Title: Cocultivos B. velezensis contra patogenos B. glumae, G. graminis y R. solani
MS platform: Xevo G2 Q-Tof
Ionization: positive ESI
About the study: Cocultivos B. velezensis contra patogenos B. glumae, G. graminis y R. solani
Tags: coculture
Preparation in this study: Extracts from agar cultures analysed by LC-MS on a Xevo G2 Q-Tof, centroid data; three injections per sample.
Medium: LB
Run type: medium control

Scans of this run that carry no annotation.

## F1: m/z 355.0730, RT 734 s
peak_mz <- c(60.084, 61.016, 62.017, 73.050, 74.047, 75.029, 77.007, 85.045, 85.053, 97.049, 99.065, 100.078, 113.079, 116.059, 174.128, 191.010, 250.972, 251.978, 252.949, 267.003, 267.993, 268.016, 268.975, 269.003, 269.989, 270.274, 307.689, 324.995)
abundance <- c(8, 9, 9, 100, 18, 11, 10, 7, 10, 33, 36, 9, 14, 19, 9, 10, 92, 33, 32, 64, 8, 10, 20, 20, 9, 19, 17, 9)

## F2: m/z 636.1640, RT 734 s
peak_mz <- c(635.156, 635.241, 636.155)
abundance <- c(100, 1, 58)

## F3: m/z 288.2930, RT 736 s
peak_mz <- c(70.010, 70.067, 71.084, 71.091, 88.078, 93.060, 102.088, 102.095, 102.101, 106.089, 107.073, 139.956, 153.054, 158.097, 178.972, 189.991, 205.013, 226.265, 248.999, 250.973, 251.003, 252.944, 258.138, 270.291, 271.289)
abundance <- c(5, 41, 12, 5, 100, 10, 23, 13, 8, 71, 5, 4, 5, 7, 7, 5, 7, 5, 11, 15, 6, 7, 5, 9, 8)

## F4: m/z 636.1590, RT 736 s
peak_mz <- c(79.059, 84.081, 87.100, 135.119, 149.053, 175.153, 221.100, 239.112, 361.332, 371.237, 375.148, 503.248, 523.328, 563.435, 593.388, 636.155)
abundance <- c(1, 1, 2, 1, 1, 1, 4, 1, 2, 1, 1, 1, 3, 1, 1, 100)

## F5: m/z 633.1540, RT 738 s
peak_mz <- c(88.023, 109.104, 200.010, 207.039, 282.059, 358.078, 367.121, 447.302, 479.238, 612.708, 633.155)
abundance <- c(1, 1, 1, 1, 1, 1, 1, 1, 1, 1, 100)

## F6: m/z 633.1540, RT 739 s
peak_mz <- c(81.069, 173.136, 385.170, 391.254, 475.240, 479.229, 480.257, 492.660, 500.461, 633.155)
abundance <- c(1, 1, 1, 1, 1, 2, 1, 1, 1, 100)

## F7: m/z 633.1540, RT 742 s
peak_mz <- c(81.074, 83.086, 95.083, 109.098, 142.136, 145.027, 150.956, 151.055, 174.130, 193.123, 200.000, 209.032, 252.137, 269.092, 276.096, 279.192, 319.296, 343.230, 390.259, 412.797, 424.803, 458.127, 481.781, 493.290, 543.498, 616.196, 631.480, 633.156)
abundance <- c(1, 1, 2, 2, 1, 1, 1, 1, 1, 1, 2, 1, 1, 1, 1, 1, 2, 1, 1, 1, 1, 1, 1, 1, 1, 1, 2, 100)

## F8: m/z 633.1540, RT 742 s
peak_mz <- c(135.009, 174.041, 174.133, 185.137, 202.100, 208.035, 222.154, 227.026, 250.191, 255.235, 267.006, 268.006, 275.116, 317.048, 321.168, 329.197, 345.105, 349.333, 349.825, 386.687, 462.130, 463.178, 537.302, 587.393, 614.249, 615.426, 617.431, 633.154)
abundance <- c(1, 1, 1, 1, 2, 1, 1, 1, 1, 1, 1, 1, 2, 1, 1, 2, 1, 2, 1, 1, 1, 1, 1, 1, 3, 1, 1, 100)

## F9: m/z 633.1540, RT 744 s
peak_mz <- c(83.090, 109.066, 117.974, 151.070, 179.983, 182.101, 198.001, 283.038, 291.276, 293.116, 321.170, 335.196, 337.235, 345.024, 345.199, 350.127, 358.054, 370.652, 402.328, 453.195, 462.224, 466.215, 484.794, 486.127, 513.178, 534.148, 579.040, 633.159)
abundance <- c(3, 2, 4, 3, 3, 2, 2, 2, 6, 2, 3, 3, 2, 2, 2, 7, 4, 2, 5, 2, 6, 2, 2, 5, 2, 2, 4, 100)

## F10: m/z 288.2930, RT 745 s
peak_mz <- c(70.068, 71.075, 71.088, 85.105, 88.078, 91.061, 93.067, 95.079, 102.094, 106.088, 118.071, 140.018, 159.103, 164.109, 184.114, 190.176, 193.135, 208.110, 229.980, 240.181, 267.264, 288.293)
abundance <- c(45, 14, 29, 12, 100, 7, 4, 4, 15, 73, 5, 6, 14, 14, 11, 6, 6, 4, 7, 8, 4, 97)

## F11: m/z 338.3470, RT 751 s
peak_mz <- c(88.078, 102.093, 256.267, 257.269)
abundance <- c(11, 7, 100, 14)

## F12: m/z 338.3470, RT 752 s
peak_mz <- c(88.078, 102.094, 256.267, 257.271)
abundance <- c(14, 9, 100, 15)

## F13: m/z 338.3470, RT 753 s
peak_mz <- c(88.078, 102.093, 256.268, 257.271)
abundance <- c(12, 9, 100, 19)

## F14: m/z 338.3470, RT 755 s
peak_mz <- c(83.088, 88.078, 102.094, 256.266, 257.269)
abundance <- c(6, 11, 9, 100, 15)

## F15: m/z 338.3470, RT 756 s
peak_mz <- c(83.089, 88.078, 93.071, 95.087, 97.105, 102.094, 107.090, 116.107, 256.267, 257.270)
abundance <- c(9, 13, 6, 9, 5, 10, 5, 5, 100, 13)

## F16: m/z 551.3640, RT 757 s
peak_mz <- c(83.088, 109.101, 121.106, 123.118, 142.163, 142.942, 189.093, 211.093, 293.298, 298.353, 328.889, 385.144, 393.297, 394.309, 395.304, 409.337, 410.340, 412.936, 431.319, 432.321, 491.336, 492.329, 493.496)
abundance <- c(5, 5, 5, 5, 4, 5, 7, 8, 9, 25, 7, 5, 14, 6, 7, 26, 9, 5, 24, 5, 100, 15, 8)

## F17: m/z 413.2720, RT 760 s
peak_mz <- c(116.052, 134.014, 144.082, 148.023, 150.054, 151.026, 153.086, 168.082, 171.001, 171.120, 172.015, 172.117, 174.109, 178.890, 184.923, 189.018, 190.023, 191.018, 223.201, 231.249, 242.043, 301.145, 302.148, 317.309, 329.044, 400.006, 406.324, 413.268)
abundance <- c(46, 7, 5, 6, 5, 46, 11, 5, 13, 6, 6, 12, 5, 5, 5, 98, 9, 9, 7, 10, 5, 77, 21, 6, 6, 8, 6, 100)

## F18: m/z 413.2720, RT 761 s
peak_mz <- c(119.084, 123.116, 133.021, 148.962, 153.056, 157.995, 171.006, 172.110, 172.121, 173.075, 189.016, 212.233, 213.241, 230.252, 235.113, 240.193, 257.236, 268.005, 301.146, 302.151, 326.968, 333.180, 357.235, 371.163, 375.224, 398.260, 407.336, 413.271)
abundance <- c(7, 6, 11, 7, 19, 7, 26, 27, 11, 13, 75, 7, 7, 15, 8, 6, 6, 6, 100, 13, 15, 7, 10, 11, 7, 17, 10, 81)

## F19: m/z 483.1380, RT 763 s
peak_mz <- c(95.087, 107.088, 107.096, 121.040, 124.124, 147.115, 154.085, 186.135, 203.180, 211.002, 211.024, 212.023, 215.133, 255.076, 260.028, 267.023, 269.008, 271.975, 280.707, 302.189, 312.189, 324.285, 357.164, 420.818, 421.828, 426.426, 475.941, 483.140)
abundance <- c(15, 29, 7, 7, 8, 13, 7, 7, 12, 7, 17, 10, 10, 7, 10, 16, 9, 10, 9, 11, 15, 10, 7, 8, 20, 12, 8, 100)

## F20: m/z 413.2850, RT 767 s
peak_mz <- c(116.054, 171.007, 189.019, 190.023, 301.144, 302.151)
abundance <- c(7, 33, 100, 9, 77, 7)

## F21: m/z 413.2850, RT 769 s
peak_mz <- c(116.056, 171.009, 189.018, 301.145, 302.146)
abundance <- c(9, 29, 100, 99, 12)

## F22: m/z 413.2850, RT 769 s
peak_mz <- c(171.008, 189.018, 190.020, 301.143, 302.147)
abundance <- c(28, 91, 4, 100, 11)

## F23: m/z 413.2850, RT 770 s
peak_mz <- c(116.055, 171.009, 189.019, 190.022, 301.145, 302.147)
abundance <- c(12, 19, 100, 7, 66, 15)

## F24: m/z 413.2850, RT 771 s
peak_mz <- c(116.054, 171.007, 189.020, 190.021, 268.007, 301.145, 302.151)
abundance <- c(15, 21, 100, 8, 5, 82, 15)

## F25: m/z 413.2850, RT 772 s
peak_mz <- c(116.058, 171.009, 172.123, 189.020, 204.093, 268.994, 301.144, 302.143, 326.975)
abundance <- c(8, 25, 6, 100, 5, 5, 85, 17, 7)

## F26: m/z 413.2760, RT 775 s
peak_mz <- c(83.088, 88.023, 95.053, 106.060, 116.055, 138.145, 157.108, 171.010, 172.113, 189.018, 219.168, 219.182, 230.248, 252.252, 268.014, 301.147, 302.147, 326.972, 336.337, 354.269, 413.271)
abundance <- c(4, 31, 20, 8, 46, 5, 4, 35, 6, 90, 8, 9, 8, 5, 5, 100, 13, 6, 4, 4, 28)

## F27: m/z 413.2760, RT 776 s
peak_mz <- c(88.026, 116.052, 147.056, 151.028, 171.009, 172.117, 188.117, 189.018, 190.024, 301.138, 301.189, 321.315, 326.975, 413.273)
abundance <- c(5, 9, 4, 5, 16, 7, 5, 100, 6, 79, 6, 4, 18, 99)

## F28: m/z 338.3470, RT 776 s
peak_mz <- c(67.057, 69.073, 71.088, 77.041, 79.057, 81.072, 83.051, 83.088, 85.105, 86.063, 86.100, 91.057, 93.072, 95.088, 97.067, 97.104, 100.078, 107.088, 109.103, 110.103, 111.083, 111.119, 114.094, 121.104, 125.099, 135.120, 149.136, 296.331)
abundance <- c(18, 67, 13, 22, 54, 69, 10, 100, 9, 19, 10, 36, 91, 77, 44, 74, 27, 58, 32, 8, 20, 11, 18, 41, 12, 27, 11, 9)

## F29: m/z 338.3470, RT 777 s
peak_mz <- c(67.057, 69.073, 71.088, 72.083, 77.041, 79.057, 81.073, 83.052, 83.088, 85.103, 86.063, 86.099, 91.057, 93.073, 95.088, 96.090, 97.067, 97.103, 100.078, 107.088, 109.104, 111.082, 111.119, 114.094, 121.104, 125.099, 135.120, 149.135)
abundance <- c(14, 55, 13, 8, 21, 48, 63, 9, 100, 10, 14, 8, 30, 88, 82, 8, 45, 76, 26, 59, 30, 30, 18, 16, 39, 13, 29, 14)

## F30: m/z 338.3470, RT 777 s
peak_mz <- c(67.057, 69.072, 71.088, 77.041, 79.057, 81.073, 83.052, 83.088, 85.104, 86.063, 86.100, 91.057, 93.073, 95.088, 97.068, 97.104, 100.078, 107.088, 109.104, 111.083, 111.119, 114.093, 121.104, 123.119, 125.099, 135.119, 149.136, 296.335)
abundance <- c(21, 63, 11, 24, 55, 71, 10, 100, 10, 13, 9, 32, 90, 85, 47, 80, 26, 62, 30, 29, 13, 16, 39, 8, 11, 33, 15, 9)

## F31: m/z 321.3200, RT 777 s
peak_mz <- c(67.056, 69.072, 77.042, 79.057, 81.072, 83.051, 83.088, 84.089, 91.058, 93.073, 95.088, 96.093, 97.068, 97.104, 105.073, 107.088, 108.093, 109.104, 121.103, 135.120, 136.075, 192.987, 205.019, 248.991, 249.988, 265.022, 281.052, 282.054)
abundance <- c(18, 28, 47, 43, 92, 8, 34, 14, 23, 46, 100, 21, 14, 26, 13, 44, 11, 56, 19, 20, 12, 9, 18, 54, 19, 22, 41, 13)

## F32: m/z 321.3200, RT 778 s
peak_mz <- c(65.041, 67.057, 69.073, 77.040, 79.056, 81.074, 83.050, 83.088, 91.057, 93.073, 94.075, 95.088, 96.092, 97.068, 97.103, 106.075, 107.088, 109.103, 110.105, 121.105, 135.119, 149.136, 207.034, 248.991, 265.027, 266.020, 267.006, 281.057)
abundance <- c(5, 23, 25, 25, 48, 88, 5, 41, 29, 60, 6, 100, 8, 8, 45, 5, 21, 30, 6, 30, 16, 9, 12, 27, 13, 5, 9, 15)

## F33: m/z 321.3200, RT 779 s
peak_mz <- c(67.056, 69.072, 77.041, 79.057, 81.072, 82.078, 83.052, 83.088, 91.057, 93.072, 95.088, 96.091, 97.066, 97.103, 107.088, 109.103, 121.103, 123.119, 135.119, 248.991, 265.022)
abundance <- c(18, 22, 14, 35, 68, 5, 5, 38, 22, 48, 100, 4, 6, 30, 24, 37, 17, 10, 13, 11, 10)

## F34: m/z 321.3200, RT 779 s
peak_mz <- c(65.039, 67.056, 69.073, 77.042, 79.057, 81.073, 82.076, 83.088, 91.057, 93.072, 95.088, 96.091, 97.068, 97.103, 105.073, 107.089, 109.104, 110.109, 111.084, 111.120, 121.105, 123.119, 135.119, 248.994, 265.019)
abundance <- c(5, 25, 33, 17, 37, 68, 4, 35, 15, 52, 100, 7, 10, 33, 4, 23, 32, 6, 8, 7, 19, 5, 16, 9, 5)

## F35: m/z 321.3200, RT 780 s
peak_mz <- c(65.039, 67.057, 69.073, 77.041, 79.057, 81.073, 82.075, 83.088, 91.056, 93.072, 95.088, 96.090, 97.067, 97.103, 105.073, 107.088, 109.103, 110.107, 111.083, 111.118, 121.104, 123.119, 135.120, 163.152, 265.028)
abundance <- c(4, 25, 33, 14, 39, 88, 6, 40, 24, 50, 100, 8, 8, 32, 6, 25, 33, 4, 8, 8, 16, 8, 13, 5, 4)

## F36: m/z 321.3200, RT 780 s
peak_mz <- c(67.057, 69.073, 77.042, 79.057, 81.073, 82.076, 83.052, 83.088, 91.056, 93.072, 95.088, 96.092, 97.067, 97.103, 107.087, 109.103, 111.084, 111.120, 121.104, 123.120, 135.119)
abundance <- c(27, 30, 13, 34, 74, 5, 6, 42, 19, 39, 100, 8, 8, 35, 25, 31, 8, 5, 16, 7, 13)

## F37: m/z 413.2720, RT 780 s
peak_mz <- c(67.060, 75.030, 81.068, 83.091, 88.026, 116.056, 117.009, 142.950, 147.121, 153.131, 158.108, 171.006, 172.119, 184.104, 189.011, 189.026, 204.094, 210.078, 212.968, 246.975, 252.969, 301.139, 310.172, 326.975, 328.968, 332.199, 397.832, 413.266)
abundance <- c(5, 6, 5, 10, 40, 100, 7, 7, 5, 5, 6, 29, 22, 6, 15, 11, 9, 7, 6, 5, 14, 33, 6, 5, 5, 7, 7, 10)

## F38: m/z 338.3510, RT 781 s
peak_mz <- c(105.073, 107.088, 109.103, 111.083, 114.094, 121.104, 122.107, 123.119, 125.098, 128.109, 128.146, 135.119, 136.122, 137.135, 139.113, 142.126, 142.162, 149.135, 153.129, 163.150, 177.166, 191.182, 240.272, 254.287, 296.333, 297.337, 320.334, 321.319)
abundance <- c(10, 34, 14, 21, 13, 89, 8, 12, 24, 9, 5, 100, 8, 7, 24, 6, 5, 55, 12, 18, 9, 6, 5, 6, 56, 9, 8, 9)

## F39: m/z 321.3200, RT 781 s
peak_mz <- c(67.056, 69.072, 77.042, 79.057, 81.072, 82.078, 83.049, 83.088, 84.088, 91.057, 93.073, 95.088, 96.092, 97.066, 97.103, 107.088, 109.104, 111.082, 111.120, 121.103, 123.119, 135.120, 149.137, 163.150)
abundance <- c(22, 29, 16, 46, 71, 5, 4, 46, 5, 15, 48, 100, 5, 9, 27, 18, 36, 5, 6, 20, 9, 12, 6, 5)

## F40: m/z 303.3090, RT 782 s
peak_mz <- c(67.056, 69.072, 77.041, 78.045, 79.057, 80.061, 81.072, 88.078, 91.056, 93.072, 94.075, 95.088, 97.105, 105.069, 107.087, 108.091, 109.105, 121.103, 123.121, 135.119, 149.138, 220.175)
abundance <- c(11, 5, 34, 6, 59, 6, 50, 14, 60, 100, 7, 58, 7, 20, 46, 4, 20, 32, 6, 42, 4, 4)

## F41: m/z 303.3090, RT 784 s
peak_mz <- c(67.070, 77.041, 79.055, 81.072, 83.114, 88.077, 91.059, 93.074, 95.087, 103.060, 105.075, 106.086, 107.091, 109.103, 121.104, 123.887, 135.121, 191.005, 205.022, 212.237, 222.124, 222.939, 248.987, 249.993, 256.261, 256.275, 265.027, 290.103)
abundance <- c(16, 46, 32, 44, 10, 25, 100, 92, 68, 9, 23, 16, 40, 20, 26, 11, 9, 11, 24, 18, 9, 24, 51, 13, 21, 21, 35, 16)

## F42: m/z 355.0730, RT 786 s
peak_mz <- c(73.050, 116.054, 222.938, 250.971, 251.973, 252.954, 254.940, 267.004, 268.005, 268.988, 269.008, 285.012)
abundance <- c(51, 5, 10, 100, 23, 26, 10, 60, 14, 10, 5, 5)

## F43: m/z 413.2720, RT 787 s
peak_mz <- c(73.048, 77.043, 81.071, 88.023, 91.056, 92.060, 116.054, 119.090, 133.102, 147.075, 189.020, 211.152, 244.246, 267.003, 301.155, 326.965, 327.971, 374.348)
abundance <- c(15, 4, 8, 8, 67, 9, 27, 8, 5, 4, 6, 7, 4, 5, 5, 100, 24, 6)

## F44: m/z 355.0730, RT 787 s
peak_mz <- c(73.049, 74.053, 178.969, 222.938, 250.972, 251.971, 252.950, 252.971, 253.953, 267.003, 268.005, 268.992)
abundance <- c(68, 6, 8, 19, 100, 24, 26, 12, 5, 73, 14, 21)

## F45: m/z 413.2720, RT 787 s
peak_mz <- c(73.050, 81.071, 88.026, 91.056, 92.059, 108.093, 109.103, 116.058, 133.103, 156.137, 172.111, 172.128, 296.919, 301.149, 326.970, 327.971, 328.967, 375.344, 380.344, 411.198)
abundance <- c(23, 6, 9, 33, 7, 5, 5, 18, 8, 6, 8, 4, 4, 6, 100, 26, 9, 4, 6, 4)

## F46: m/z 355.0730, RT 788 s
peak_mz <- c(73.049, 222.940, 250.971, 251.972, 252.957, 252.976, 253.954, 254.936, 267.002, 268.003, 268.988, 269.006, 269.981)
abundance <- c(56, 15, 100, 24, 20, 5, 5, 6, 75, 19, 16, 5, 6)

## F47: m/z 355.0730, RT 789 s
peak_mz <- c(73.049, 222.941, 250.972, 251.972, 252.960, 253.949, 267.003, 268.004, 268.992)
abundance <- c(52, 11, 100, 18, 31, 4, 61, 15, 16)

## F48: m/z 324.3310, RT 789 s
peak_mz <- c(86.099, 87.102, 140.109, 156.141, 250.981, 324.330)
abundance <- c(53, 2, 2, 3, 4, 100)

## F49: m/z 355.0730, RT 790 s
peak_mz <- c(73.049, 222.939, 250.971, 251.969, 252.957, 253.956, 267.003, 268.004, 268.989)
abundance <- c(59, 15, 100, 19, 30, 5, 74, 13, 23)

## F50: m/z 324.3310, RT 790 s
peak_mz <- c(86.099, 87.102, 142.125, 156.140, 250.978, 266.996, 267.020, 324.330)
abundance <- c(49, 2, 3, 3, 4, 2, 2, 100)

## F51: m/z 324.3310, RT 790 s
peak_mz <- c(86.099, 87.102, 156.141, 250.979, 267.017, 324.330)
abundance <- c(51, 2, 2, 6, 4, 100)
